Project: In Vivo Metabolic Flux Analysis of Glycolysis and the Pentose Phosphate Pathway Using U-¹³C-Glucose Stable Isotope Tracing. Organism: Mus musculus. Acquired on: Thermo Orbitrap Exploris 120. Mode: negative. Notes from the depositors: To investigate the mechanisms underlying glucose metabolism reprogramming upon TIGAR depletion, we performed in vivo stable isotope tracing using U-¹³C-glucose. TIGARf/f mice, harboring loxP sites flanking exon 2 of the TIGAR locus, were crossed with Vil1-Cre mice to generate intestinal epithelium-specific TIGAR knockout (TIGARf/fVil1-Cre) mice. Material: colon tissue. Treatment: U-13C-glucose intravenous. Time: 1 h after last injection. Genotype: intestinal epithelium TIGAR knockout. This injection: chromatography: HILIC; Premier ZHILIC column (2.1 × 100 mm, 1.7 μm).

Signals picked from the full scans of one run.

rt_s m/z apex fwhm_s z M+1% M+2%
147 173.0091 3.2e5 4 - - -
147 337.0405 2.9e5 3 - - -
147 273.9423 2.4e5 3 - - -
147 85.0295 1.1e6 2 - - -
147 145.0507 3.5e5 3 1 19 10
147 294.9934 4.3e5 5 1 6 -
147 176.9811 2.3e5 2 - - -
148 217.0030 1.5e6 7 - - -
148 235.9737 5.9e5 73 - - -
148 116.9286 4.7e5 2 - - -
148 128.0354 3.6e5 5 - - -
148 73.0295 2.3e5 27 - - -
148 79.9573 2.1e5 1 - - -
148 258.0750 1.3e6 3 1 11 32
148 203.0231 7.5e5 3 - - -
148 141.0170 6.3e5 2 - - -
148 142.9986 3.6e5 6 1 8 -
148 285.0940 3.2e5 5 1 18 -
148 222.0983 1.8e6 3 1 10 1
148 89.0244 4.4e5 1 - - -
148 88.0404 2.8e5 2 - - -
148 364.0874 2.4e5 3 1 14 -
148 130.0874 8.6e5 9 - - -
149 141.0170 6.1e5 2 - - -
149 89.0244 5.1e5 1 - - -
149 134.0473 2.1e5 18 - - -
149 234.9758 6.1e5 7 - - -
149 233.9928 3.2e5 3 1 16 18
150 106.9809 2.1e6 2 1 3 4
150 79.9573 1.1e6 3 - - -
150 202.0788 6.7e5 4 - - -
150 80.9652 5.4e5 3 - - -
150 88.0404 3.6e5 3 - - -
150 342.9677 3.3e5 2 - - -
150 152.9994 2.2e5 3 - - -
150 153.0017 5.9e5 3 - - -
150 168.9894 2.2e5 51 - - -
150 326.9939 7.0e5 2 1 8 8
150 203.0866 4.0e5 4 - - -
150 136.8917 3.7e5 7 - - -
150 173.0091 3.7e5 5 - - -
150 148.0438 1.3e6 4 1 10 -
150 236.9799 9.9e5 3 1 5 6
150 112.0517 4.4e5 8 - - -
150 302.0732 3.7e5 4 1 20 17
150 160.0615 2.1e5 4 - - -
151 134.8947 1.2e6 2 - - -
151 116.9286 7.6e5 2 - - -
151 296.0083 2.4e5 8 1 11 -
151 290.0555 6.8e5 5 1 6 17
151 230.0468 2.1e5 5 - - -
153 85.0043 6.5e5 45 - - -
153 158.9391 3.7e5 7 - - -
153 168.8363 3.3e5 3 - - -
153 254.0154 2.1e5 7 - - -
153 217.0031 1.3e6 6 - - -
153 141.0170 6.4e5 1 - - -
153 89.0244 4.6e5 1 - - -
154 194.9059 4.1e5 5 - - -
154 148.0438 4.0e5 2 - - -
154 343.0371 3.2e5 5 1 25 28
154 379.0039 2.3e5 4 1 33 -
154 283.0286 2.3e5 4 - - -
155 116.9286 1.0e6 7 - - -
155 173.0091 3.3e5 3 - - -
155 142.9986 2.8e5 3 1 7 -
155 119.9470 2.1e5 4 - - -
155 92.0344 1.4e6 1 - - -
155 151.0612 4.1e5 3 - - -
156 146.9660 8.3e5 6 - - -
156 170.8333 5.4e5 7 - - -
156 172.8302 2.8e5 7 - - -
156 171.0149 9.6e5 2 - - -
156 318.0287 4.3e5 2 - - -
156 193.0616 2.7e5 2 - - -
156 71.0138 5.5e5 1 - - -
156 87.0087 5.3e5 1 - - -
157 88.0404 1.6e6 3 1 10 -
157 188.0521 6.4e5 1 - - -
157 203.0865 5.5e5 1 - - -
157 249.0788 2.9e5 2 - - -
157 146.0823 2.3e5 3 - - -
157 277.0242 3.2e5 4 - - -
157 295.0706 2.1e5 4 - - -
157 261.0466 7.2e5 5 - - -
157 203.0448 2.2e5 5 - - -
157 291.0572 1.2e6 3 1 32 15
157 103.0401 1.2e6 4 - - -
157 204.0355 5.0e5 4 - - -
157 264.0568 4.8e5 5 - - -
157 227.0325 4.7e5 2 - - -
157 201.0576 4.3e5 3 - - -
157 85.0043 4.3e5 4 - - -
157 222.0119 3.5e5 2 - - -
157 243.9680 3.0e5 4 - - -
157 100.9336 2.6e5 3 - - -
157 72.0172 2.3e5 2 - - -
158 87.0088 1.6e6 3 1 12 17
158 71.0139 1.4e6 3 - - -
158 294.0674 1.1e6 3 - - -
